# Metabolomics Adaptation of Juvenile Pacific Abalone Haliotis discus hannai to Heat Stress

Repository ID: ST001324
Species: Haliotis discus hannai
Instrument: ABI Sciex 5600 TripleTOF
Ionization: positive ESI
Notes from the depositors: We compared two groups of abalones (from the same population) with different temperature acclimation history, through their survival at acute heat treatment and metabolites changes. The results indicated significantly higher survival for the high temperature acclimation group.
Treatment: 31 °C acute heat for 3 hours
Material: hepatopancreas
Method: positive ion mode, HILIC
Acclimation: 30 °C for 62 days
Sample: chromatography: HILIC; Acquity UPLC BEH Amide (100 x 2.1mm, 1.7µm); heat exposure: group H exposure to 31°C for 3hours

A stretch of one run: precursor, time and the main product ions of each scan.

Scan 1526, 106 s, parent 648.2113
over 30%	648.207
5 to 30%	607.200 / 516.218 / 528.199
up to 5%	269.078 / 447.301 / 458.149 / 501.186 / 502.187 / 503.220 / 529.152 / 530.200 / 547.179 / 548.192 / 559.320 / 560.188 / 563.212 / 566.224 / 567.187 / 570.180 / 588.150 / 589.173 / 591.201 / 592.192 / 604.211 / 605.182 / 606.179 / 607.445

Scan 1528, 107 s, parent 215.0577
over 30%	170.158 / 71.088
5 to 30%	100.078 / 88.116 / 111.050 / 43.059 / 198.153 / 83.054 / 114.093 / 82.071 / 156.139 / 57.073
up to 5%	110.065 / 85.069 / 152.147

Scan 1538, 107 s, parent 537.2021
over 30%	282.051 / 281.052 / 416.022 / 504.093 / 147.067
5 to 30%	221.086 / 133.089 / 342.009 / 415.037 / 148.065 / 222.088 / 326.970 / 327.969 / 509.256 / 89.061 / 149.047 / 224.070 / 341.007 / 73.050 / 177.113 / 207.038 / 208.038 / 239.099 / 297.089 / 298.088 / 299.071 / 299.307 / 300.066

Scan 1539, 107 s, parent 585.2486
over 30%	537.251 / 585.243
5 to 30%	466.288 / 443.283 / 509.256 / 549.249 / 553.178
up to 5%	282.054 / 353.222 / 395.258 / 416.031 / 504.093 / 552.230 / 183.144 / 211.136 / 221.086 / 222.091 / 233.150 / 240.135 / 281.056 / 299.069 / 324.231 / 341.007 / 371.237 / 372.234 / 531.246 / 535.156 / 541.216

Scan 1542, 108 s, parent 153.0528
over 30%	97.069 / 43.020 / 55.056 / 66.037 / 69.074 / 77.039 / 91.056 / 92.051 / 93.056 / 95.089 / 108.056 / 41.040 / 54.042 / 65.042 / 67.043 / 78.038 / 79.059 / 80.050 / 81.030 / 82.041 / 84.048 / 96.072 / 107.059 / 109.072 / 110.063 / 117.074 / 123.060 / 124.063

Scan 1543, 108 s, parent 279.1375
over 30%	149.026
5 to 30%	57.071 / 201.048
up to 5%	121.030 / 88.042 / 72.083

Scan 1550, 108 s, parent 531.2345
over 30%	531.229
5 to 30%	268.170 / 339.234
up to 5%	169.098 / 197.142 / 240.167 / 367.229 / 371.228 / 435.333 / 453.358 / 72.083 / 203.151 / 260.208 / 311.177 / 313.260 / 470.311 / 57.074 / 70.074 / 87.047 / 175.153 / 200.142 / 208.129 / 221.059 / 228.135 / 241.190 / 242.206 / 274.166 / 308.200

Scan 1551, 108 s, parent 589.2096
over 30%	589.204
up to 5%	545.205 / 513.183 / 529.175

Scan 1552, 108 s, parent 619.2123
over 30%	589.197
5 to 30%	619.205
up to 5%	545.222

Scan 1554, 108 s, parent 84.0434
over 30%	42.038
5 to 30%	41.043 / 56.053 / 43.022

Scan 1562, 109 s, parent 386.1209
over 30%	277.138 / 386.123 / 322.157 / 193.073 / 240.104 / 234.128 / 295.157
5 to 30%	126.092 / 181.126 / 222.101 / 238.094 / 55.056 / 67.058 / 81.038 / 95.089 / 123.081 / 129.068 / 137.062 / 153.078 / 165.082 / 166.071 / 168.087 / 179.074 / 180.091 / 192.088 / 203.134 / 204.090 / 217.037

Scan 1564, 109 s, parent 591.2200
over 30%	591.215
up to 5%	547.225 / 515.206 / 531.201

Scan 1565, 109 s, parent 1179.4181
over 30%	591.211
5 to 30%	589.201
up to 5%	590.214 / 588.222 / 547.225

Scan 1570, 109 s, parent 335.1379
over 30%	125.061 / 111.044
5 to 30%	97.065 / 67.059 / 91.058 / 93.075 / 104.056 / 127.036 / 129.070 / 131.085 / 153.055 / 173.128 / 83.053 / 107.052 / 143.088 / 147.082 / 155.028 / 169.106
up to 5%	46.067 / 55.020 / 56.053 / 79.061 / 81.073 / 86.101 / 95.091 / 105.076 / 117.077 / 119.090

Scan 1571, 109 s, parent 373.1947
over 30%	95.088 / 125.062 / 81.069 / 86.099 / 111.043 / 166.124 / 185.129 / 293.183 / 327.051 / 43.031 / 79.053 / 83.053 / 105.068 / 133.076 / 135.120 / 137.062 / 141.063 / 143.078 / 153.022 / 154.029 / 157.048 / 167.042 / 175.115 / 183.117 / 194.090 / 198.155 / 201.076 / 205.019

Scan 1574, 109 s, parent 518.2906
over 30%	453.346 / 518.289 / 268.168
5 to 30%	435.331 / 169.096 / 197.124 / 339.237 / 367.232 / 371.229 / 470.314 / 500.280 / 203.146 / 240.176 / 474.318 / 70.070 / 72.082 / 84.048 / 120.067 / 134.073 / 143.123 / 151.073 / 161.098 / 171.118 / 183.155 / 184.043 / 187.077 / 198.076 / 208.078

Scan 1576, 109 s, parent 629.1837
over 30%	381.070 / 133.090
5 to 30%	89.063 / 221.141 / 416.252 / 503.308 / 587.241 / 611.237 / 612.179 / 70.063 / 177.107 / 197.128 / 223.152 / 265.169 / 328.153 / 336.063 / 364.032 / 379.084 / 414.156 / 415.246 / 503.138 / 520.319 / 568.138 / 569.227 / 583.358 / 585.206 / 611.112 / 425.219

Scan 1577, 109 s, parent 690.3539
over 30%	85.029 / 99.046 / 111.047 / 125.061 / 161.084 / 175.095 / 285.130 / 381.081 / 629.151 / 59.053 / 143.067 / 198.078 / 239.089 / 253.110 / 271.117 / 303.148 / 364.040 / 369.106 / 433.082 / 483.226 / 505.293 / 536.203 / 564.232 / 566.227 / 569.240 / 611.164 / 629.260 / 632.727

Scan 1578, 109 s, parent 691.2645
over 30%	691.256 / 535.224
5 to 30%	673.253 / 532.250 / 85.033 / 125.062 / 161.080 / 175.099 / 193.106 / 325.151 / 359.051 / 434.062 / 507.219 / 509.237 / 529.223 / 603.155 / 612.161 / 619.173 / 627.249 / 631.077 / 631.306 / 663.147 / 672.320 / 475.203 / 476.285 / 477.288 / 483.167 / 494.235

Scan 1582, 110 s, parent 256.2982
over 30%	256.294 / 60.083
up to 5%	57.071 / 71.089 / 43.056 / 89.064 / 93.069 / 109.076 / 110.060 / 133.090 / 151.064 / 41.043 / 44.053 / 45.036 / 58.069 / 59.052 / 69.070 / 70.069 / 79.053 / 81.069 / 83.026 / 84.082 / 85.107 / 86.057 / 95.089 / 97.073 / 105.032 / 107.050

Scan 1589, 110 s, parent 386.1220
over 30%	386.126 / 277.145 / 193.073 / 234.123 / 322.165
5 to 30%	222.099 / 295.145 / 240.113 / 241.074 / 86.099 / 95.085 / 97.030 / 135.082 / 141.102 / 147.084 / 153.078 / 157.041 / 161.096 / 168.093 / 181.071 / 194.107 / 228.099 / 231.097 / 238.096 / 252.118 / 259.098 / 323.255 / 166.069

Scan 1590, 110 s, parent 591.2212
over 30%	591.214
up to 5%	547.231

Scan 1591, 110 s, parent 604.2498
over 30%	591.214
5 to 30%	604.252 / 528.228

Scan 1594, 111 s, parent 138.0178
over 30%	123.084 / 42.035 / 43.018 / 65.041 / 77.046 / 93.075 / 94.069 / 96.072 / 121.079 / 122.079 / 44.050 / 53.006 / 56.052 / 66.033 / 67.031 / 70.034 / 78.036 / 79.036 / 80.051 / 81.049 / 82.050 / 95.065 / 110.071 / 111.013
5 to 30%	41.040 / 52.020 / 54.037 / 55.030

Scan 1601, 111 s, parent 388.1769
over 30%	207.104 / 129.057 / 179.108 / 245.150 / 89.063 / 111.050 / 158.105 / 188.112 / 203.147 / 370.165 / 57.075 / 70.068 / 149.100 / 162.061 / 227.145 / 263.165
5 to 30%	151.054 / 154.090 / 157.098 / 161.096 / 173.133 / 174.129 / 177.118 / 185.093 / 193.123 / 196.085 / 198.062 / 199.157

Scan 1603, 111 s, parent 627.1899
over 30%	522.372
5 to 30%	379.072 / 504.352 / 236.145
up to 5%	118.124 / 350.176 / 522.594

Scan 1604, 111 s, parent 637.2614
over 30%	149.105 / 379.075 / 501.185 / 604.225 / 627.231 / 210.110 / 249.130 / 261.120 / 279.233 / 367.173 / 466.281 / 484.230 / 533.158 / 546.190 / 549.206 / 553.224 / 559.209 / 561.185 / 575.190 / 577.193 / 591.231 / 592.178 / 593.187 / 606.188 / 619.187 / 619.313 / 620.299 / 627.030

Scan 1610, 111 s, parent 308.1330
over 30%	136.062
5 to 30%	155.059 / 154.056 / 138.041 / 101.064
up to 5%	43.022 / 79.060 / 84.084 / 93.072 / 113.063 / 146.027 / 152.057 / 189.075 / 196.058 / 262.869 / 45.040 / 57.036 / 58.067 / 59.052 / 124.077 / 127.037 / 128.112 / 129.054 / 131.084 / 135.088 / 140.081 / 142.045 / 144.047

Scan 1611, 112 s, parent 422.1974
over 30%	232.063 / 186.063
5 to 30%	214.053 / 147.116 / 404.178 / 93.073 / 190.052 / 226.055
up to 5%	79.055 / 104.074 / 105.069 / 119.036 / 133.069 / 136.073 / 154.062 / 155.056 / 158.041 / 168.104 / 172.042 / 203.151 / 208.100 / 233.152 / 278.096 / 279.168 / 296.092 / 362.184 / 56.049 / 71.089

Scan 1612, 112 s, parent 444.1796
over 30%	444.176 / 232.066 / 86.101 / 196.140 / 197.126
5 to 30%	147.114 / 154.056 / 161.089 / 186.065 / 187.075 / 214.158 / 224.141 / 228.099 / 242.149 / 341.219 / 93.072 / 98.061 / 104.066 / 155.054 / 160.085 / 169.096 / 176.042 / 177.090 / 185.125 / 190.056 / 198.096 / 202.099 / 203.145

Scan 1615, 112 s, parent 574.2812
over 30%	522.372
5 to 30%	236.149 / 504.358

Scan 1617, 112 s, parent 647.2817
over 30%	597.177 / 591.221 / 605.181 / 397.241 / 529.206 / 565.240
5 to 30%	154.055 / 175.110 / 384.153 / 386.180 / 444.185 / 476.078 / 494.025 / 494.172 / 500.175 / 515.209 / 517.233 / 528.176 / 531.193 / 533.203 / 543.198 / 555.189 / 559.202 / 562.191 / 569.162 / 571.209 / 579.187 / 587.175

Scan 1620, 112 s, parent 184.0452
over 30%	58.070 / 59.076
5 to 30%	154.058 / 127.033
up to 5%	57.897 / 73.088 / 56.053 / 57.074 / 82.068 / 86.101 / 96.072 / 123.087 / 124.976 / 141.044

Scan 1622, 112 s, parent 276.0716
over 30%	137.047
up to 5%	58.068 / 74.062 / 110.041 / 119.037 / 128.077 / 138.054 / 144.029 / 159.114 / 214.148 / 218.050 / 234.188

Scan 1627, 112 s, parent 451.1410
over 30%	136.062 / 298.102
5 to 30%	86.097 / 154.053 / 157.046 / 168.954 / 176.044 / 245.154 / 397.216 / 433.172 / 97.030 / 101.063 / 111.046 / 125.059 / 129.022 / 138.049 / 156.055 / 163.035 / 172.058 / 179.050 / 180.134 / 185.131 / 187.065 / 197.021 / 206.100 / 207.104 / 236.058 / 237.163

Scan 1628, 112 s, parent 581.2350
over 30%	581.228
5 to 30%	553.227 / 300.182 / 563.257
up to 5%	154.053 / 176.033 / 428.170 / 446.172 / 118.125 / 133.092 / 136.059 / 175.061 / 241.131 / 253.092 / 279.102 / 281.127 / 296.075 / 298.095 / 307.053 / 313.103 / 355.205 / 367.191 / 401.161 / 406.169 / 410.155 / 426.097 / 427.272 / 440.323

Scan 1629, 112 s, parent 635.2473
over 30%	635.245
5 to 30%	581.221 / 329.072 / 176.041 / 334.174 / 617.230
up to 5%	133.084 / 154.051 / 173.039 / 289.159 / 392.160 / 407.034 / 482.116 / 530.199 / 535.227 / 553.240 / 558.236 / 559.176 / 561.198 / 562.274 / 563.234 / 581.380 / 589.179 / 591.207 / 602.160 / 618.148 / 633.259 / 480.181

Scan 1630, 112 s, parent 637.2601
over 30%	635.245 / 329.077
5 to 30%	501.185 / 538.248 / 619.382 / 149.076 / 176.033 / 192.010 / 319.225 / 331.076 / 331.193 / 335.092 / 434.196 / 484.133 / 484.291 / 485.148 / 534.193 / 543.159 / 557.144 / 560.163 / 561.151 / 564.235 / 565.203 / 575.166 / 576.177 / 577.230 / 595.091 / 604.193

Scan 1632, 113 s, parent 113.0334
over 30%	96.011 / 70.035 / 40.024 / 42.038
5 to 30%	53.007 / 95.032 / 113.036 / 43.025 / 45.037 / 67.059 / 68.021 / 41.032 / 44.020 / 54.000 / 69.054 / 82.055 / 86.013 / 52.022 / 55.026 / 56.053 / 57.988 / 59.065 / 65.041 / 70.979 / 83.064 / 94.070

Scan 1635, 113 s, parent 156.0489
over 30%	58.067 / 123.082
5 to 30%	59.076 / 156.050 / 154.057
up to 5%	73.093 / 56.051 / 82.057 / 84.083 / 55.045 / 81.047 / 127.034

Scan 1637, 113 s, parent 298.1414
over 30%	136.062 / 128.072 / 154.051
5 to 30%	100.078 / 111.047 / 61.014 / 97.031 / 127.036 / 145.100 / 282.047
up to 5%	95.048 / 199.969 / 239.145 / 266.014 / 280.884 / 45.036 / 55.056 / 57.073 / 58.066 / 75.026 / 81.035 / 83.064 / 84.046 / 103.022 / 107.053 / 110.059 / 112.054 / 114.060

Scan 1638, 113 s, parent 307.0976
over 30%	154.055
up to 5%	58.067

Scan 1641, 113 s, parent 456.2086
over 30%	186.125 / 214.117
5 to 30%	269.114 / 70.067 / 154.055 / 169.102 / 197.094 / 258.147 / 86.101 / 141.101 / 144.071 / 168.956 / 189.118 / 212.134 / 227.098 / 250.094 / 278.103 / 285.092 / 286.140 / 303.173 / 438.326
up to 5%	60.049 / 72.080 / 87.057 / 117.076 / 155.058 / 156.051 / 171.122

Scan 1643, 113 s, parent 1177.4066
over 30%	589.193
5 to 30%	587.223
up to 5%	588.232 / 133.089 / 177.111 / 89.064 / 547.343 / 564.245 / 564.356 / 587.390

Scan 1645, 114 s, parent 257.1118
over 30%	110.060 / 127.091 / 215.108 / 109.084 / 82.071
5 to 30%	60.087 / 112.083 / 128.109 / 154.069 / 156.055 / 188.076 / 197.124 / 198.082 / 55.057 / 57.074 / 61.088 / 68.052 / 71.071 / 86.063 / 111.018 / 119.088 / 125.064 / 129.046 / 130.073 / 131.072 / 137.049 / 138.061 / 140.053

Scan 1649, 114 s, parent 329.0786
over 30%	176.037 / 98.985
5 to 30%	86.100 / 173.128
up to 5%	97.031 / 114.093 / 71.052 / 194.993 / 198.151 / 60.047 / 87.057 / 95.087 / 100.077 / 101.069 / 102.064 / 132.045 / 139.015 / 148.038 / 170.152 / 185.131 / 199.142

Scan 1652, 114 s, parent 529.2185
over 30%	529.217
up to 5%	307.090 / 154.055 / 477.322 / 72.045 / 89.060 / 95.088 / 120.086 / 176.030 / 185.098 / 187.111 / 204.102 / 306.133 / 324.150 / 325.138 / 327.181 / 345.202 / 358.213 / 376.181 / 379.089 / 383.196 / 456.225 / 457.216 / 477.187 / 483.210 / 501.211 / 511.414 / 527.205

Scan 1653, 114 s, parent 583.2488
over 30%	583.249 / 269.131 / 529.223
5 to 30%	565.234 / 341.105 / 243.143 / 313.119 / 550.244 / 555.252 / 176.033 / 227.109 / 241.127 / 297.125 / 412.173 / 422.210 / 464.205 / 529.414 / 537.228 / 566.207
up to 5%	242.147 / 251.122 / 287.144 / 293.120 / 295.109 / 299.093 / 300.190 / 323.101 / 324.069

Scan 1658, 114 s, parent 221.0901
over 30%	60.050 / 59.053 / 84.047 / 107.052 / 119.088 / 126.064 / 133.051 / 137.084 / 158.063 / 186.067 / 42.036 / 74.061 / 77.046 / 95.065 / 102.060 / 108.059 / 118.014 / 120.069 / 130.063 / 134.088 / 136.039 / 144.076 / 157.075 / 161.086 / 162.100 / 175.097
5 to 30%	138.084 / 139.063

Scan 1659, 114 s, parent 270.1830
over 30%	111.078 / 173.081 / 174.094 / 72.083 / 83.067 / 100.080 / 108.013 / 110.075 / 138.021 / 140.073 / 145.047 / 154.057 / 161.095 / 165.129 / 180.104 / 186.090 / 208.094 / 67.038 / 69.073 / 73.089 / 75.054 / 87.043 / 89.059 / 94.060 / 95.089 / 113.036 / 115.039 / 116.077

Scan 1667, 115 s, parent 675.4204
over 30%	522.373
5 to 30%	504.377 / 547.337 / 133.089 / 177.118 / 221.143 / 564.252 / 564.369
up to 5%	89.061 / 236.153 / 270.181 / 283.051 / 350.176 / 381.138 / 397.247 / 459.268 / 520.329 / 520.762 / 522.177 / 522.793 / 544.238 / 547.199 / 560.187 / 565.194 / 597.230 / 615.228 / 633.136 / 643.208
